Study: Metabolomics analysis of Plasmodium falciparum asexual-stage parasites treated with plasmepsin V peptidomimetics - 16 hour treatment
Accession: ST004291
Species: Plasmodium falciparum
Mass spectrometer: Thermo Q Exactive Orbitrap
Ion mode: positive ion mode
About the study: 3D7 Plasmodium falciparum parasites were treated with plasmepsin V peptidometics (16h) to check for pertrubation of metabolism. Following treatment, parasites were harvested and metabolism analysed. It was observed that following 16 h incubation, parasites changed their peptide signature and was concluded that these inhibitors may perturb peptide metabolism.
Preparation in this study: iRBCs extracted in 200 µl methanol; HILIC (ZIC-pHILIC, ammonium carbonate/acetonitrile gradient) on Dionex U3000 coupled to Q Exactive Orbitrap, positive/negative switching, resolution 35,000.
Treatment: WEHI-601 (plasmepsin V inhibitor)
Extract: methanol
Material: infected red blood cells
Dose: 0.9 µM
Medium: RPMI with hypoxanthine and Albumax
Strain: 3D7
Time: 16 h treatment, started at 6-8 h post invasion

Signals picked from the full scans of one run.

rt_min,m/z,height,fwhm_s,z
10.49,889.307,4.8e5,5,-
10.50,239.105,6.2e8,22,1
10.50,477.204,1.9e8,16,1
10.50,499.186,4.1e7,21,1
10.50,737.785,3.0e6,14,1
10.50,997.362,1.5e6,13,1
10.50,99.092,1.5e6,22,-
10.50,761.263,1.0e6,15,1
10.50,607.244,9.5e5,14,2
10.50,953.399,9.1e5,10,1
10.50,856.330,8.5e5,9,2
10.50,760.764,5.3e5,7,-
10.50,499.687,5.3e5,12,-
10.52,975.382,8.5e6,11,1
10.52,715.302,8.3e6,13,1
10.52,152.037,7.4e5,17,-
10.52,108.376,4.4e5,9,-
10.53,737.284,2.9e7,15,1
10.53,239.080,4.5e6,22,-
10.53,239.072,2.5e6,18,-
10.53,477.133,9.8e5,5,-
10.53,186.112,7.1e5,10,-
10.53,845.841,5.7e5,5,-
10.55,759.265,4.1e6,16,1
10.55,239.057,2.4e6,5,-
10.55,748.274,1.5e6,13,2
10.55,978.380,8.9e5,8,-
10.55,759.766,5.3e5,11,-
10.56,239.085,4.9e6,21,-
10.56,640.216,6.0e5,13,2
10.58,239.095,1.1e7,18,-
10.59,651.207,7.2e5,15,-
10.61,239.065,3.0e6,12,-
10.61,239.152,2.4e6,15,-
10.61,783.244,6.9e5,4,-
10.61,792.238,5.9e5,5,-
10.61,356.185,5.8e5,7,-
10.61,88.075,4.6e5,5,-
10.63,1063.309,8.1e5,6,-
10.64,803.229,1.3e6,7,1
10.66,543.150,1.7e6,8,1
10.66,248.149,9.2e5,13,-
10.67,277.062,6.1e5,7,-
10.67,472.175,5.1e5,8,-
10.67,696.536,4.3e5,86,-
10.70,86.096,1.6e6,6,-
10.70,162.076,8.7e5,9,-
10.72,118.070,6.3e5,5,-
10.72,118.098,4.9e5,9,-
10.73,234.077,2.3e6,19,1
10.76,118.086,7.7e7,14,1
10.81,132.102,2.3e7,14,1
10.81,86.096,2.4e6,12,1
10.84,154.084,1.2e6,13,-
11.02,128.953,1.0e6,83,-
11.18,150.058,1.7e7,14,1
11.18,188.128,5.5e6,15,1
11.18,133.032,2.1e6,14,-
11.18,104.053,5.0e5,14,1
11.28,205.097,2.3e6,18,-
11.28,188.070,7.4e5,19,1
11.44,187.108,3.2e6,18,1
11.44,206.101,4.7e5,27,1
11.44,168.946,4.4e5,80,-
11.52,217.118,1.6e6,22,1
11.55,234.917,5.4e5,74,-
11.60,198.124,4.6e6,16,1
11.66,224.113,4.6e5,16,1
11.78,160.097,5.6e5,17,-
11.81,186.076,6.6e5,39,1
11.81,189.123,6.5e5,18,1
11.84,244.079,3.1e6,41,1
11.92,130.086,3.9e6,15,1
11.92,204.087,2.6e6,38,1
11.94,213.098,2.4e6,147,1
11.94,222.097,1.2e6,36,-
11.99,176.128,9.0e5,15,-
12.05,203.139,2.3e6,16,1
12.13,118.086,8.6e6,16,1
12.17,140.068,6.0e5,7,-
12.18,172.133,5.0e6,15,1
12.25,278.116,6.5e5,17,1
12.33,138.052,4.8e5,15,1
12.33,116.079,4.7e5,15,-
12.36,116.070,5.3e7,15,1
12.36,194.117,6.8e5,138,-
12.36,327.158,6.5e5,16,1
12.36,274.092,5.5e5,19,1
12.41,229.154,1.3e6,16,1
12.51,262.128,3.8e6,15,1
12.54,344.090,1.2e6,15,1
12.64,160.133,4.6e6,14,1
12.64,255.100,4.6e6,14,1
12.67,322.106,4.7e5,13,-
12.70,162.112,4.2e7,14,1
12.70,146.117,8.5e6,15,1
12.80,182.081,1.3e7,14,1
12.80,136.076,6.5e5,14,-
12.80,226.045,6.3e5,16,1
12.80,203.053,4.3e5,42,-
12.81,204.063,2.0e6,17,1
12.81,220.037,1.6e6,13,1
12.81,165.054,1.2e6,16,1
12.83,144.102,6.0e5,16,1
12.83,163.060,5.2e5,13,-
13.11,327.129,5.3e5,13,1
13.12,274.092,6.5e5,14,1
13.12,406.131,6.2e5,16,1
13.17,422.105,1.5e6,16,1
13.17,384.149,7.6e5,15,1
13.19,166.054,8.3e5,13,1
13.35,219.026,1.7e6,21,1
13.35,198.097,5.5e5,21,-
13.35,180.086,4.3e5,21,-
13.37,230.113,8.1e5,15,1
13.43,293.063,1.2e6,15,1
13.45,348.070,3.9e6,15,-
13.51,250.051,2.1e6,38,1
13.51,349.073,4.5e5,14,1
13.53,198.124,8.1e5,13,1
13.58,702.070,1.2e6,14,1
13.59,542.068,2.2e6,14,1
13.59,740.027,4.6e5,16,1
13.61,212.095,2.3e7,208,-
13.61,332.561,1.1e7,14,2
13.61,664.115,9.1e6,14,1
13.61,123.055,4.9e5,13,1
13.61,524.058,4.4e5,15,1
13.72,221.042,1.8e7,14,1
13.72,214.091,1.1e6,209,-
13.74,147.065,1.5e6,16,1
13.74,149.023,8.1e5,143,-
13.75,387.147,8.7e5,8,1
13.77,183.086,1.3e7,16,1
13.77,200.113,4.5e6,16,1
13.77,205.068,3.6e6,12,1
13.77,165.076,3.4e6,15,1
13.77,191.102,1.5e6,14,1
13.77,129.054,7.3e5,16,1
13.85,258.109,1.2e7,15,1
13.89,344.065,1.0e6,12,1
13.89,237.063,4.5e5,13,2
13.92,473.119,9.1e5,14,-
14.08,132.066,2.9e7,11,1
14.08,145.049,6.3e5,19,-
14.08,251.123,5.5e5,14,-
14.10,279.047,5.7e5,19,-
14.11,86.060,4.8e5,14,-
14.14,198.097,2.2e7,15,1
14.14,180.086,3.2e6,17,1
14.14,276.727,7.0e5,98,-
14.14,310.085,6.3e5,15,-
14.19,308.090,1.5e7,15,1
14.19,132.038,8.7e5,15,-
14.19,203.052,5.8e5,15,-
14.21,132.087,2.3e6,16,-
14.21,134.080,1.1e6,14,-
14.22,346.046,1.5e6,16,1
14.22,132.117,9.3e5,18,-
14.22,453.844,5.0e5,23,-
14.24,132.085,2.2e6,15,-
14.24,132.057,1.5e6,13,-
14.24,132.094,1.3e6,10,-
14.24,132.098,7.1e5,11,-
14.24,112.896,6.5e5,26,-
14.24,170.032,5.0e5,17,-
14.25,133.074,3.1e6,15,1
14.27,132.076,3.0e8,16,1
14.27,263.146,2.2e6,9,1
14.27,331.253,4.8e5,40,2
14.29,90.055,3.8e6,13,1
14.33,315.142,7.0e5,9,-
14.35,120.065,2.8e6,16,1
14.35,129.066,2.1e6,14,-
14.36,184.042,5.3e5,3,-
14.38,341.763,4.3e5,76,-
14.40,184.073,9.4e7,14,1
14.40,222.029,7.1e6,13,1
14.40,194.032,1.1e6,24,1
14.40,252.107,8.5e5,15,-
14.40,94.929,5.2e5,7,-
14.41,156.077,1.6e7,25,1
14.54,221.024,1.1e6,40,-
14.54,249.108,5.6e5,13,-
14.58,230.095,5.2e5,15,1
14.60,214.083,1.4e6,11,-
14.60,186.016,9.5e5,12,-
14.62,148.060,2.5e7,13,1
14.63,250.051,3.7e6,94,-
14.63,220.030,1.2e6,39,-
14.65,223.972,7.1e5,13,-
14.68,219.026,1.6e7,40,-
14.77,147.088,1.6e6,18,-
14.77,130.060,5.2e5,18,-
14.77,167.022,4.5e5,16,-
14.79,185.032,1.0e7,18,-
14.79,147.096,1.5e6,12,-
14.79,147.054,1.2e6,8,-
14.79,187.030,7.4e5,17,-
14.80,148.073,1.5e6,20,-
